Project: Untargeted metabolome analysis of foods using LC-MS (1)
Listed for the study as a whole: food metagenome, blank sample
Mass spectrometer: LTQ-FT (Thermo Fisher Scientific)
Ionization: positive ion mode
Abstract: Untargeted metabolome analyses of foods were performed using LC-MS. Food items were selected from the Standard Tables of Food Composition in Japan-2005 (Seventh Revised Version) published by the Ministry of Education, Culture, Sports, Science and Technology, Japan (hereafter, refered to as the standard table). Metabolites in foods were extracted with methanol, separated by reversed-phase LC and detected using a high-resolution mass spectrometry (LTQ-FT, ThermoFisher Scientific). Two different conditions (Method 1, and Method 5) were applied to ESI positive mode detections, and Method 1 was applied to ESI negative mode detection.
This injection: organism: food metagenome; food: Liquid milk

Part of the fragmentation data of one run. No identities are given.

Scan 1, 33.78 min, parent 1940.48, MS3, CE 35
1088.6357	4
1687.9456	4
1761.4500	5
1785.0811	4
1788.0210	5
1814.2727	6
1825.0024	4
1828.4421	67
1845.1975	9
1860.0886	27
1867.4761	8
1874.8628	40
1877.5427	5
1882.1685	4
1882.8538	85
1886.4011	40
1887.5364	12
1895.1204	28
1896.2993	36
1897.5464	100
1898.9070	23
1904.1135	9
1906.3499	6
1907.8962	4
1913.3621	17
1914.3506	4
1915.6599	7
1918.5374	6
1919.7659	41
1921.0896	14
1924.0269	17
1927.6682	9
1932.5898	19
1935.2859	17
1936.0781	4
1938.8118	5

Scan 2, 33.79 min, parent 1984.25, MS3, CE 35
1795.4226	7
1829.6514	12
1834.6689	4
1847.2983	5
1878.2769	4
1881.0193	15
1887.2178	6
1890.6729	6
1898.8132	7
1904.2122	5
1910.7966	8
1912.1453	20
1914.9944	77
1916.5542	100
1917.7593	11
1921.7043	18
1923.9534	6
1925.0251	17
1928.8467	18
1930.1990	62
1937.8433	19
1942.4829	12
1948.3953	10
1952.9265	27
1958.0989	13
1958.7439	13
1959.4004	7
1960.6580	13
1961.7959	8
1965.5183	35
1969.1575	17
1970.7742	11
1972.7595	10
1975.2559	11
1979.7371	29
1981.7288	13

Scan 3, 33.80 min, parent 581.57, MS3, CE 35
183.2124	4
195.1451	7
240.0669	10
298.1857	5
414.5665	20
422.0192	5
459.3548	9
461.3510	26
485.5016	10
489.3912	14
490.6937	15
516.9819	11
517.8343	28
520.3683	6
521.9216	29
533.8663	4
539.4894	3
540.3864	24
541.4728	100
542.4561	28
550.6810	39
554.1644	49
557.6945	4
569.9776	5
572.1699	79
572.8546	47
573.5900	17

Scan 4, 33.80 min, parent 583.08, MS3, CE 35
226.0599	25
266.3943	28
351.3137	16
437.9489	57
454.1921	7
484.4133	5
491.2522	4
498.2300	56
501.1183	13
519.3163	27
520.2530	30
526.5036	48
539.9118	54
546.8969	15
550.2263	69
562.1785	54
564.6161	13
565.9972	16
573.8159	100

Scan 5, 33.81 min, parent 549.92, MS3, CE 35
161.9475	28
254.0910	25
271.8516	32
352.1945	46
431.1595	7
444.7026	42
529.1020	50
541.1326	100

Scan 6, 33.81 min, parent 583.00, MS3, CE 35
181.3208	3
194.1734	8
209.9064	5
225.9865	2
355.1694	3
450.1735	4
454.1430	3
497.9339	5
520.3857	4
526.0948	36
533.7427	16
535.9775	10
539.2405	21
543.8253	38
546.2444	20
549.7967	100
550.5641	30
564.0801	17
567.8653	12
571.7576	50
573.8315	29
575.6512	6

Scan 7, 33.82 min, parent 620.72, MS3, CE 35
455.0361	68
458.6860	36
550.0610	33
571.5571	51
574.6823	52
587.4857	88
588.8079	52
603.8793	49
608.9393	100
612.2591	77

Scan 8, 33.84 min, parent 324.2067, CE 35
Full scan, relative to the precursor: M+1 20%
202.1662	3
212.0443	3
268.1177	100
306.1274	5

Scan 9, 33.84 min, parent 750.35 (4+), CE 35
640.9359	6
705.2401	6
710.9888	58
740.5901	5
797.3427	15
809.6691	7
872.1423	7
877.7118	16
932.8391	18
944.0845	14
1796.6604	13
1876.9845	25
1882.6155	21
1886.5725	21
1889.6998	6
1911.5105	7
1916.8494	15
1917.9720	6
1919.2853	5
1928.3870	100
1931.7977	15
1936.0043	11
1937.1508	32
1939.0621	6
1941.2736	40
1949.7424	7
1952.6790	9
1954.2379	11
1959.7701	10
1969.6337	35
1972.0165	10
1977.0355	13
1983.4645	86
1985.1975	24
1994.9513	45
1996.4532	22

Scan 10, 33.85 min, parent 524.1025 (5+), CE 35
422.5059	8
425.9792	20
430.5956	10
432.9975	26
436.3946	9
437.5662	49
461.3326	10
465.7658	22
494.3161	23
498.3906	15
504.2390	8
515.3959	15
550.0344	66
555.2162	18
574.1890	8
577.1822	15
582.8929	100
583.6013	50
611.7996	13
620.8350	34
644.4306	8
655.1356	14
655.8271	24
758.5604	20
759.5816	9
871.7202	12
1909.2294	15
1962.7233	10
1967.6857	12
1972.0774	21
1976.6176	24
1983.0482	22
1986.3743	11
1990.9159	22
1995.9242	9
1999.2947	17

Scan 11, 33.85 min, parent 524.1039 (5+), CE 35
412.6381	7
425.9630	10
430.6792	9
437.5031	10
465.8414	17
515.6449	10
549.9911	57
577.0561	11
583.0687	94
611.4963	10
620.8172	22
655.5842	24
658.7923	7
758.4748	18
777.1222	8
1892.0118	8
1895.0012	28
1912.2830	23
1919.2460	22
1923.1195	7
1931.3337	49
1934.1472	8
1935.4779	12
1936.3595	62
1951.1273	9
1958.1215	9
1959.7889	23
1979.7030	100
1983.2184	15
1984.1691	22
1990.5247	15
1991.9412	8
1992.8888	12
1994.5370	35
1998.3710	9
1999.8767	83

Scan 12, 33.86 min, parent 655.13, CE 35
288.1828	2
401.4504	3
425.8104	5
427.9553	3
436.3423	2
456.1840	3
464.4409	3
486.0072	4
497.8403	2
502.0677	3
506.8580	12
515.3841	6
541.7757	3
550.0629	25
570.7130	4
571.7977	4
573.1824	5
573.8528	3
583.0269	100
583.7831	3
595.0425	4
598.4009	5
606.0301	3
607.1021	4
609.5864	2
614.9005	3
616.3547	3
620.8138	98
622.9082	4
623.6317	4
635.5196	6
638.3362	7
644.6060	6
645.4824	3
646.2928	10
647.1401	22
